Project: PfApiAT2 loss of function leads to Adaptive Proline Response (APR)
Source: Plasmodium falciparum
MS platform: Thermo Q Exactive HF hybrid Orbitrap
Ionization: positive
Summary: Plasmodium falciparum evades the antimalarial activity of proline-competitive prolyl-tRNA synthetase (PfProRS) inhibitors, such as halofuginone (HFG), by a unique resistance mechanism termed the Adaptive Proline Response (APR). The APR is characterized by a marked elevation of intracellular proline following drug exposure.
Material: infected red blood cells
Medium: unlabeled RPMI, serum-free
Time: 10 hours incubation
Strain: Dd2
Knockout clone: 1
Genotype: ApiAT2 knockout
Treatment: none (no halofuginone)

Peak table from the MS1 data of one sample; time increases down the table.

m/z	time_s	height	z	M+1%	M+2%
92.336	109	3.6e5	-	-	-
669.543	109	3.5e5	1	38	-
589.480	109	3.4e5	1	52	-
569.316	109	3.2e5	1	37	-
591.534	109	3.1e5	1	47	-
502.244	109	2.9e5	-	-	-
205.195	109	2.7e5	-	-	-
631.527	109	2.7e5	-	-	-
644.530	109	1.4e6	-	-	-
431.278	109	7.8e5	1	28	-
629.173	109	7.2e5	1	48	-
616.175	109	6.5e5	1	53	-
661.155	109	5.9e5	1	41	-
121.101	109	5.6e5	-	-	-
182.962	109	5.6e5	-	-	-
620.532	109	5.4e5	-	-	-
516.426	109	5.2e5	-	-	-
259.242	109	4.0e5	-	-	-
272.969	109	3.9e5	-	-	-
586.541	109	3.8e5	-	-	-
365.319	109	3.6e5	-	-	-
474.378	109	3.2e5	-	-	-
648.394	109	3.0e5	-	-	-
285.257	109	3.0e5	-	-	-
86.096	109	2.9e5	-	-	-
542.206	109	2.7e5	-	-	-
399.325	109	1.4e6	1	35	-
626.322	109	1.0e6	1	26	-
603.337	109	4.4e5	-	-	-
593.514	109	3.3e5	-	-	-
227.033	109	2.7e5	-	-	-
521.381	109	2.7e5	-	-	-
463.205	109	8.2e5	1	18	-
624.170	109	6.3e5	-	-	-
291.101	109	4.3e5	-	-	-
666.514	109	3.7e5	-	-	-
381.314	109	3.3e5	-	-	-
438.157	109	3.2e5	-	-	-
418.222	109	3.0e5	-	-	-
217.143	109	2.8e5	-	-	-
637.480	110	3.1e5	-	-	-
625.318	110	3.0e6	-	-	-
620.363	110	3.0e6	1	35	9
387.325	110	6.3e5	1	22	-
372.185	110	4.0e5	2	72	-
409.331	110	3.7e5	-	-	-
457.329	110	3.2e5	-	-	-
462.202	110	2.3e6	-	-	-
611.303	110	1.4e6	1	39	8
417.336	110	8.8e5	1	30	-
632.451	110	6.2e5	1	45	-
656.633	110	5.6e5	1	67	-
658.648	110	2.8e5	1	56	-
606.348	111	1.3e6	1	35	9
277.128	111	9.4e5	-	-	-
449.148	111	2.1e6	1	20	-
743.364	111	6.0e5	1	41	-
522.238	111	5.8e5	1	31	-
676.658	111	4.8e5	-	-	-
434.207	111	4.0e5	-	-	-
550.269	111	3.4e5	-	-	-
484.184	111	3.2e5	-	-	-
632.624	111	1.0e6	1	17	-
674.643	111	9.5e5	1	50	-
563.264	111	7.8e5	1	40	-
592.332	111	6.5e5	1	32	-
672.629	111	5.8e5	1	60	-
72.069	111	5.2e5	-	-	-
418.175	111	5.1e5	-	-	-
597.289	111	4.4e5	1	38	-
654.618	111	3.8e5	1	54	-
267.112	111	3.6e5	-	-	-
329.149	111	4.6e5	-	-	-
578.317	111	2.8e5	-	-	-
203.091	112	5.0e5	-	-	-
157.049	112	4.0e5	-	-	-
670.610	112	1.9e6	1	44	-
299.138	112	3.2e5	-	-	-
583.272	112	2.8e5	-	-	-
155.046	112	5.2e5	-	-	-
71.845	112	4.7e5	-	-	-
655.275	112	4.5e5	1	43	-
626.587	112	7.4e5	1	48	-
616.601	112	4.3e5	1	53	-
651.643	112	3.0e5	-	-	-
620.596	113	2.2e6	1	44	11
455.224	113	2.0e6	1	26	-
668.594	113	1.9e6	1	50	-
597.270	113	1.7e6	1	39	9
602.586	113	1.7e6	1	45	10
211.109	113	1.4e6	1	9	-
644.597	113	1.0e6	1	50	-
98.984	113	7.8e5	-	-	-
454.173	113	6.6e5	1	24	-
634.612	113	6.1e5	1	39	-
433.242	113	4.2e5	-	-	-
657.254	113	4.2e5	1	43	-
642.577	113	3.5e5	1	53	-
470.168	113	3.2e5	-	-	-
415.232	113	1.0e6	1	22	-
